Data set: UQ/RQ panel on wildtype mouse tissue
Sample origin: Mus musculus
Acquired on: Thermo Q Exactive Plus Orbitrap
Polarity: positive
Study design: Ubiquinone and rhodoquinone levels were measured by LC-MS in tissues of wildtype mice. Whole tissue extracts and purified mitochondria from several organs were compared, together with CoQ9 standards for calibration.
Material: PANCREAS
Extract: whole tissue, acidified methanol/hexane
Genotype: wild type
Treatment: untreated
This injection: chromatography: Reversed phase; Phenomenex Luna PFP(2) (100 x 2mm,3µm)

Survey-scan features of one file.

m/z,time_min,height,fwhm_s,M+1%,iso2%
850.487,1.78,2.3e4,2,-,-
890.592,1.78,2.2e4,3,-,-
864.552,1.78,2.2e4,3,-,-
869.523,1.78,2.1e4,2,-,-
739.549,1.78,1.7e4,1,-,-
878.554,1.78,1.5e4,1,-,-
820.567,1.78,2.4e4,2,-,-
768.786,1.79,1.6e4,2,-,-
897.489,1.79,1.5e4,7,-,-
876.541,1.79,2.6e4,1,-,-
721.556,1.79,2.4e4,1,-,-
890.594,1.79,2.3e4,1,-,-
854.547,1.79,1.7e4,1,-,-
850.498,1.80,2.2e4,6,64,-
775.548,1.80,1.7e4,1,-,-
791.045,1.80,1.5e4,2,-,-
764.606,1.80,2.9e4,4,-,-
783.039,1.80,2.3e4,4,-,-
768.322,1.80,2.2e4,2,-,-
739.548,1.80,1.7e4,19,-,-
867.513,1.80,1.7e4,6,-,-
886.552,1.81,3.2e4,9,-,-
907.604,1.81,2.3e4,2,-,-
848.543,1.81,2.1e4,1,-,-
815.681,1.81,1.6e4,1,-,-
864.545,1.81,2.4e4,3,-,-
883.518,1.81,1.7e4,2,-,-
820.585,1.82,2.4e4,4,-,-
815.692,1.82,2.0e4,1,-,-
866.518,1.82,2.0e4,3,-,-
869.522,1.82,2.0e4,4,-,-
835.622,1.82,3.2e4,2,-,-
884.526,1.82,2.8e4,3,-,-
768.847,1.82,2.0e4,4,-,-
799.547,1.82,2.5e4,52,-,-
874.510,1.83,3.4e4,3,-,-
815.675,1.83,1.6e4,1,-,-
815.543,1.84,2.6e4,15,-,-
856.527,1.84,1.9e4,7,81,-
882.507,1.84,1.8e4,2,-,-
826.555,1.84,1.6e4,4,-,-
835.601,1.84,2.8e4,15,-,-
854.565,1.84,1.7e4,6,-,-
876.553,1.84,3.1e4,5,-,-
832.578,1.84,2.3e4,6,-,-
774.549,1.85,3.1e4,5,-,-
722.510,1.85,1.8e4,1,-,-
812.662,1.85,3.2e4,68,-,-
764.522,1.85,2.7e4,2,-,-
802.533,1.85,2.5e4,1,-,-
884.519,1.85,2.9e4,3,-,-
773.589,1.86,2.2e4,2,-,-
875.510,1.86,2.0e4,2,-,-
759.461,1.86,2.7e4,1,-,-
907.598,1.86,2.2e4,4,-,-
803.543,1.86,1.9e4,2,-,-
764.508,1.87,2.7e4,1,-,-
911.553,1.87,2.6e4,2,-,-
765.537,1.87,1.8e4,4,-,-
877.556,1.87,1.7e4,8,-,-
931.528,1.88,1.6e4,1,-,-
714.537,1.88,1.9e4,12,-,-
848.529,1.88,1.6e4,1,-,-
844.477,1.88,1.6e4,1,54,-
768.323,1.89,2.0e4,3,-,-
865.556,1.89,1.5e4,2,-,-
835.622,1.89,3.5e4,3,-,-
721.555,1.89,2.5e4,1,-,-
907.592,1.89,2.0e4,3,-,-
903.572,1.89,1.6e4,3,-,-
820.575,1.89,2.6e4,3,-,-
775.548,1.89,1.9e4,6,-,-
759.281,1.89,1.6e4,2,-,-
722.515,1.90,2.0e4,9,-,-
843.523,1.90,2.4e4,10,-,-
874.504,1.91,2.8e4,3,56,-
916.535,1.91,1.6e4,5,-,-
820.565,1.92,2.0e4,1,-,-
886.542,1.92,1.8e4,2,-,-
876.557,1.92,3.3e4,3,-,-
848.532,1.92,1.8e4,7,-,-
803.546,1.92,1.6e4,4,-,-
775.536,1.92,2.4e4,1,-,-
815.681,1.92,1.7e4,2,-,-
759.280,1.92,1.7e4,10,-,-
802.537,1.93,2.9e4,6,-,-
828.515,1.93,3.6e4,4,-,-
815.670,1.93,1.9e4,2,-,-
861.525,1.93,2.3e4,18,-,-
775.549,1.94,1.8e4,1,-,-
758.800,1.95,1.9e4,4,-,-
850.505,1.95,1.6e4,2,-,-
803.532,1.96,1.8e4,1,-,-
912.557,1.96,1.5e4,3,-,-
842.664,1.96,2.3e4,8,-,-
775.530,1.97,2.0e4,1,-,-
600.503,1.97,2.0e4,62,-,-
874.510,1.97,3.0e4,1,69,-
886.553,1.97,2.5e4,5,-,-
890.585,1.97,2.3e4,15,-,-
